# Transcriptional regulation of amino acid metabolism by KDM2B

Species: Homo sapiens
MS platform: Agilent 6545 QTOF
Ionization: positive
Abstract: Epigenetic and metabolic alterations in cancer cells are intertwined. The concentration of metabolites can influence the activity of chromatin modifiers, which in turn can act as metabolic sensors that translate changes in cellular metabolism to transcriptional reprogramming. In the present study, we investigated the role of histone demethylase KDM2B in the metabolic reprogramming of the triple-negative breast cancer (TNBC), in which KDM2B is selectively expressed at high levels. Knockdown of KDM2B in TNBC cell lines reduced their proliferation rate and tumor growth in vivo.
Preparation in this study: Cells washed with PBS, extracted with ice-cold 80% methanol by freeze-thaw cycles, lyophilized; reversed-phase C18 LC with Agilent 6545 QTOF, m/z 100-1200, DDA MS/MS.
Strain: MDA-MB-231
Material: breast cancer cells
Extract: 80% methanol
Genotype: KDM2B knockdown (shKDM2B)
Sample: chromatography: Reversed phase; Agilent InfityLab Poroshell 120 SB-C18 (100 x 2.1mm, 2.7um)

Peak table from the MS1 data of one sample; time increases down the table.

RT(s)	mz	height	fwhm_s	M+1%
240	491.1432	3.4e5	3	-
240	408.1761	3.3e5	3	-
240	421.0599	2.8e5	5	-
240	153.0907	2.6e5	122	-
240	293.1159	2.0e5	5	-
240	250.0379	7.5e5	5	18
240	255.9815	2.1e5	8	-
240	243.0968	1.8e5	3	-
241	271.0737	2.9e5	5	-
242	211.1070	6.6e5	4	-
243	246.1439	2.5e5	5	-
243	268.1033	1.9e5	82	-
245	206.1017	2.5e5	6	-
245	234.1331	2.1e5	6	-
245	167.9711	2.0e5	8	-
246	434.1209	6.5e5	4	22
246	222.1329	2.7e5	10	-
246	143.1063	1.8e5	57	-
247	221.0916	3.6e5	11	-
247	376.1704	2.0e5	4	23
247	265.1211	3.8e5	4	15
252	310.1273	2.5e5	7	-
252	86.0605	3.4e5	109	-
252	332.1803	2.1e5	4	14
253	376.5670	3.9e5	6	48
253	311.1230	2.1e5	4	-
254	295.1284	4.9e5	4	31
254	251.0769	4.4e5	4	-
254	227.1021	2.5e5	4	-
254	564.3471	2.2e5	6	60
254	192.0862	2.1e5	5	-
254	168.0074	2.0e5	221	-
255	160.0964	3.0e5	5	-
257	130.1589	2.0e5	6	-
257	281.1485	1.1e6	4	16
257	261.1438	2.8e5	4	-
258	246.1439	1.5e6	5	-
258	247.1282	7.7e5	5	-
258	439.1813	4.0e5	4	21
259	370.1660	1.7e5	3	44
261	134.9961	8.0e5	227	-
262	354.0781	2.0e5	4	-
263	117.1022	6.1e5	443	-
263	434.1211	1.8e5	5	14
264	483.1202	3.1e5	4	17
264	260.1600	7.6e5	4	-
265	254.0683	1.9e5	4	-
265	449.2230	1.7e5	4	24
268	290.1751	6.5e5	6	-
268	352.6938	2.4e5	4	41
268	320.0421	1.4e6	5	11
268	492.1395	3.6e5	3	-
268	493.1470	3.6e5	3	-
268	306.0632	1.7e5	4	-
269	461.2088	6.2e5	3	22
269	184.0966	5.6e5	5	-
269	245.1171	4.6e5	6	-
269	223.1067	3.2e5	4	-
269	307.1855	2.7e5	4	19
269	422.2484	2.6e5	3	-
269	304.0691	2.5e5	5	-
269	258.0736	2.1e5	4	-
269	309.0052	2.1e5	5	-
269	310.0883	1.8e5	5	-
269	305.0548	1.7e5	5	-
271	130.9627	1.7e5	4	-
271	233.0582	4.8e5	5	-
271	346.1597	1.9e5	3	-
273	254.1591	1.7e5	4	-
273	197.0059	1.7e5	62	-
274	131.9611	2.0e5	93	-
275	159.1124	1.3e6	232	-
275	189.1227	8.5e5	4	-
276	212.1487	5.7e5	4	-
276	240.1797	4.7e5	4	-
277	152.1279	1.3e6	4	-
277	180.1589	7.6e5	5	-
277	135.1015	7.5e5	4	-
278	302.1956	3.7e5	4	13
278	493.1956	2.3e5	5	20
279	104.1072	5.9e5	93	-
280	243.1334	7.7e5	4	12
280	114.0913	4.1e5	4	-
281	449.2229	2.0e5	4	20
281	111.0441	2.0e5	21	-
281	308.8982	1.7e5	283	-
283	382.1964	2.1e5	4	21
285	483.1204	2.3e5	4	18
287	161.9810	3.9e5	254	-
287	130.9874	1.8e5	9	-
287	208.0632	2.5e5	5	-
287	332.1803	2.0e5	4	-
288	276.1002	2.7e5	4	24
288	239.1056	1.7e5	3	-
290	206.1017	4.6e5	5	-
290	231.1698	2.6e5	4	-
291	146.1171	1.2e6	5	7
294	120.0655	1.9e5	64	-
294	235.1106	5.5e5	4	18
296	234.1332	1.9e5	40	-
297	180.1589	1.4e6	5	-
298	135.1014	1.4e6	5	-
298	224.1659	3.1e5	3	-
298	111.0441	1.7e5	20	-
299	202.0858	2.7e5	4	-
301	238.1067	2.6e5	6	-
301	260.1599	3.2e5	4	-
301	205.0025	2.5e5	68	-
301	294.9194	2.1e5	67	-
304	146.1171	5.9e5	5	-
304	253.1175	1.3e6	4	13
304	113.0598	4.2e5	11	-
304	131.0700	1.8e5	3	-
305	197.1280	2.7e5	4	-
306	280.1284	7.9e5	4	12
306	232.1802	2.2e5	34	-
306	367.1486	5.0e5	6	19
306	243.1819	3.2e5	6	36
306	130.1588	2.4e5	39	-
307	188.1277	1.9e5	65	-
308	165.1119	2.9e5	4	-
308	232.1538	2.9e5	4	-
308	129.0544	1.7e5	4	-
308	204.1226	2.7e5	9	-
309	173.0283	9.9e5	304	-
309	167.1539	2.4e5	53	-
310	200.0912	2.7e5	4	-
313	294.1441	8.6e5	4	-
313	144.0804	1.2e6	4	-
313	118.0651	1.1e6	3	-
313	227.0785	1.0e6	6	14
313	304.0137	8.8e5	5	-
313	289.0486	7.0e5	5	-
313	250.1543	3.9e5	4	-
313	463.1056	3.5e5	4	30
313	336.0397	2.9e5	6	15
313	295.1647	2.7e5	3	26
313	474.7015	2.2e5	6	40
313	203.0810	2.1e5	6	-
313	221.0916	1.8e5	5	-
313	258.0077	1.8e5	6	-
313	462.0973	1.8e5	3	-
313	326.2067	1.7e5	15	-
315	223.1073	2.1e5	4	-
315	247.1431	2.0e5	4	-
315	90.0553	1.8e5	18	-
316	231.1697	6.0e5	6	-
318	288.1951	3.4e5	323	-
318	229.1175	2.8e5	4	-
318	506.8043	3.6e5	5	51
319	338.2042	7.5e5	4	54
319	232.1803	2.4e5	31	-
320	428.7472	2.6e5	4	31
320	153.1383	2.4e5	6	-
320	244.1540	2.0e5	6	-
320	237.1224	9.6e5	4	17
320	274.1749	3.2e5	5	11
320	347.1913	2.5e5	4	-
321	144.0651	1.0e6	6	-
321	324.0925	9.1e5	4	10
321	136.0616	8.3e5	5	-
321	234.0788	5.3e5	5	-
321	323.0960	2.5e5	4	-
322	166.9846	5.9e5	282	-
322	307.1318	2.7e5	8	-
322	222.0787	1.2e6	6	9
322	253.1213	7.4e5	6	10
323	296.0805	1.3e6	6	12
323	109.1013	2.6e5	22	-
323	190.0529	2.3e5	4	-
325	177.9800	3.1e5	81	-
325	152.1278	4.9e5	5	-
326	267.1334	1.3e6	4	-
326	281.1126	1.0e6	5	14
326	180.1588	3.5e5	4	-
326	310.1492	2.2e5	4	13
327	192.0648	7.6e5	4	-
327	293.1159	3.6e5	4	15
329	159.1124	1.4e6	446	-
329	168.9797	2.5e5	296	-
329	216.1952	2.0e5	139	-
330	270.1541	2.3e5	5	-
331	277.1179	2.7e5	4	-
332	239.1483	1.4e6	5	11
332	284.2057	3.4e5	4	-
332	191.9714	2.4e5	137	-
334	118.0862	5.0e5	468	-
334	1094.1915	3.2e5	4	85
334	86.0605	3.2e5	371	-
334	235.1686	2.6e5	48	-
334	875.7570	2.5e5	3	-
334	875.5542	2.2e5	4	-
334	875.9595	1.9e5	4	-
334	234.1332	1.9e5	9	-
336	160.0425	1.3e6	5	-
336	178.0526	6.3e5	4	-
336	195.0796	2.4e5	3	-
337	194.0070	3.7e5	104	-
338	393.1799	1.1e6	4	15
338	234.0789	3.5e5	6	-
338	377.1847	3.1e5	5	18
339	261.1439	8.2e5	5	-
341	258.6621	6.8e5	7	32
341	263.1416	2.2e5	3	-
342	279.1361	7.1e5	4	14
342	293.1523	1.8e5	4	20
344	127.0387	3.6e5	186	-
344	486.7486	1.7e5	4	49
344	204.1224	2.5e5	16	-
344	181.0284	2.2e5	98	-
347	269.0949	4.0e5	4	14
347	159.9686	2.0e5	9	-
348	247.0739	4.9e5	6	-
351	160.1328	7.0e5	5	-
351	129.0909	6.7e5	6	-
351	160.0051	2.1e5	3	-
352	120.0806	5.8e5	5	-
352	147.1012	2.1e5	5	-
353	130.1589	1.2e6	6	-
353	218.1380	2.3e5	87	-
353	302.1592	1.8e5	17	15
355	261.1439	1.3e6	5	-
357	246.1693	7.3e5	5	11
357	167.1175	3.2e5	3	-
359	166.0861	2.8e5	5	-
359	143.1064	2.6e5	25	-
359	149.9971	2.1e5	335	-
360	105.0337	1.3e6	4	-
360	225.1229	6.1e5	4	-
360	109.0648	2.0e5	15	-
361	601.3344	1.7e5	7	36
362	217.0964	5.0e5	5	-
362	264.1433	2.3e5	32	-
362	247.0739	2.0e5	6	-
363	103.0867	3.3e5	16	-
363	292.1742	2.1e5	113	16
365	644.3362	2.2e5	4	30
365	697.9919	1.8e5	4	106
367	354.1746	1.9e5	4	-
368	104.9635	4.5e5	95	-
368	232.1802	2.3e5	39	-
369	116.0706	9.0e5	414	-
370	172.0057	4.3e5	4	-
370	254.1019	2.8e5	5	-
371	424.1700	4.2e5	4	26
372	533.7794	5.8e5	4	51
372	219.0309	2.2e5	5	-
372	83.0860	1.7e5	6	-
372	413.1402	2.2e5	4	14
373	136.0213	2.4e5	13	-
373	338.1704	2.2e5	4	-
374	221.5766	4.7e5	4	19
375	314.1797	2.7e5	6	11
376	283.1747	4.3e5	6	-
376	151.1115	1.7e5	11	-
376	295.1646	6.0e5	3	17
376	304.1746	3.9e5	27	-
376	235.1798	3.5e5	34	-
376	329.1491	2.5e5	4	-
376	185.0803	1.9e5	5	-
377	653.3058	1.1e6	4	53
377	260.1486	2.8e5	32	-
377	230.1381	2.3e5	9	-
379	358.1957	1.9e5	4	13
380	245.1853	2.0e5	5	-
381	136.0755	5.4e5	4	-
381	259.1334	5.1e5	5	-
381	104.0708	4.3e5	4	-
381	202.1070	3.1e5	5	-
381	256.1143	2.6e5	5	-
381	349.1940	2.4e5	4	16
381	334.0579	1.9e5	4	-
382	304.1910	8.0e5	3	-
382	786.1644	4.0e5	6	29
382	216.1224	2.9e5	3	-
382	321.2014	1.8e5	4	-
382	293.1524	1.7e5	4	-
383	261.1260	3.4e5	3	-
383	263.1417	2.6e5	4	-
385	216.1952	1.7e5	6	-
387	409.2080	1.0e6	5	22
387	454.1097	1.8e5	5	20
390	341.1154	2.9e5	4	17
390	701.3323	3.6e5	5	82
393	364.7018	4.1e5	6	40
393	180.1015	2.9e5	6	-
393	136.0616	2.6e5	15	-
394	260.1485	3.1e5	39	-
395	304.1746	5.5e5	35	15
395	332.2062	4.6e5	33	-
395	91.0393	2.5e5	80	-
395	235.1798	4.1e5	20	-
395	270.1899	2.0e5	5	-
398	251.6648	5.0e5	4	25
398	502.3218	2.2e5	4	21
398	91.0545	3.9e5	5	8
398	392.1800	3.4e5	5	23
400	276.1437	2.7e5	46	-
400	1121.8069	1.7e5	11	-
401	149.1168	4.0e5	3	-
401	632.7973	2.3e5	4	51
402	190.1069	5.5e5	5	-
402	332.1375	3.6e5	8	-
402	442.5924	1.5e6	5	74
402	332.4462	2.1e5	4	-
403	133.0792	1.3e6	175	-
403	287.0800	8.1e5	21	-
403	663.3848	3.9e5	5	68
403	415.2285	1.9e5	4	21
404	301.1867	7.6e5	4	30
404	169.0854	4.5e5	114	-
404	109.0648	2.1e5	13	-
405	1125.0091	1.7e5	19	-
406	153.0907	3.0e5	180	-
407	111.0806	3.9e5	65	-
407	188.1277	3.2e5	58	-
407	216.1590	2.5e5	34	-
407	175.9847	8.5e5	415	-
408	220.1175	8.9e5	9	10
408	194.1172	4.5e5	10	-
408	1125.2088	1.7e5	18	-
409	136.0213	2.5e5	20	-
409	125.0388	2.1e5	260	-
409	185.9735	4.8e5	151	-
409	294.9194	4.0e5	200	-
409	205.9873	3.9e5	230	-
409	320.2057	2.7e5	43	17
409	682.3290	2.5e5	4	70
409	309.9061	1.8e5	226	-
410	194.0070	4.0e5	176	-
410	177.9801	3.5e5	394	-
410	307.1318	1.8e5	4	20
411	318.1898	1.4e6	29	19
411	290.1586	1.2e6	28	15
411	327.1999	3.7e5	7	16
411	97.0650	3.2e5	35	-
411	358.2060	2.9e5	7	20
411	457.1117	6.6e5	5	20
413	332.2062	3.5e5	11	-
414	262.1645	5.2e5	62	-
416	194.1745	9.9e5	4	-
416	166.1435	8.2e5	6	-
416	131.1066	3.1e5	6	-
416	243.1334	2.9e5	4	-
417	95.0858	6.0e5	10	-
418	276.1797	3.4e5	20	-
418	202.0858	4.1e5	4	-
419	180.0803	3.1e5	22	-
420	178.0858	2.6e5	27	-
421	232.1538	3.1e5	46	13
421	450.7599	1.7e5	4	51
423	640.1334	2.1e5	6	-
423	799.6634	3.1e5	7	66
423	190.0889	2.0e5	6	-
423	799.4111	1.9e5	6	141
423	639.7305	1.8e5	5	-
424	192.1014	8.5e5	26	-
424	639.9329	2.8e5	4	-
424	240.0861	1.9e5	27	-
425	149.1168	1.2e6	5	-
425	166.1434	4.0e5	4	-
426	350.0829	2.4e5	8	13
426	353.6803	1.9e5	4	49
427	136.0616	2.3e5	8	-
428	766.8533	3.4e5	4	74
430	307.1315	4.2e5	7	16
430	302.2070	3.3e5	4	16
430	306.1903	6.0e5	44	-
430	278.1589	3.5e5	51	-
430	145.1221	2.6e5	7	-
430	138.0910	2.1e5	46	-
431	127.1115	3.2e5	3	-
431	200.2004	2.3e5	82	-
432	90.0917	2.0e5	491	-
432	457.2650	6.8e5	5	20
432	136.0755	3.8e5	4	-
432	301.1866	3.6e5	5	29
432	380.1842	1.9e5	4	-
433	210.1344	3.8e5	4	-
433	459.2540	2.5e5	4	19
433	183.1010	2.3e5	214	-
435	254.1018	3.6e5	5	-
435	194.1172	4.8e5	48	-
435	232.1802	1.9e5	11	17
436	243.1334	5.2e5	4	-
436	257.1135	3.6e5	4	-
439	232.1538	2.2e5	29	-
440	587.2346	2.6e5	5	31
440	240.1224	2.0e5	4	-
440	316.1747	1.9e5	50	-
441	307.1317	4.3e5	5	19
443	294.1906	6.6e5	64	-
443	402.2326	4.1e5	5	15
443	432.2588	2.2e5	6	-
444	371.2270	4.0e5	5	-
444	416.2840	2.3e5	4	22
444	193.1430	1.8e5	3	-
445	279.1692	2.8e5	4	-
447	376.2324	5.7e5	13	-
447	348.2013	5.0e5	16	16
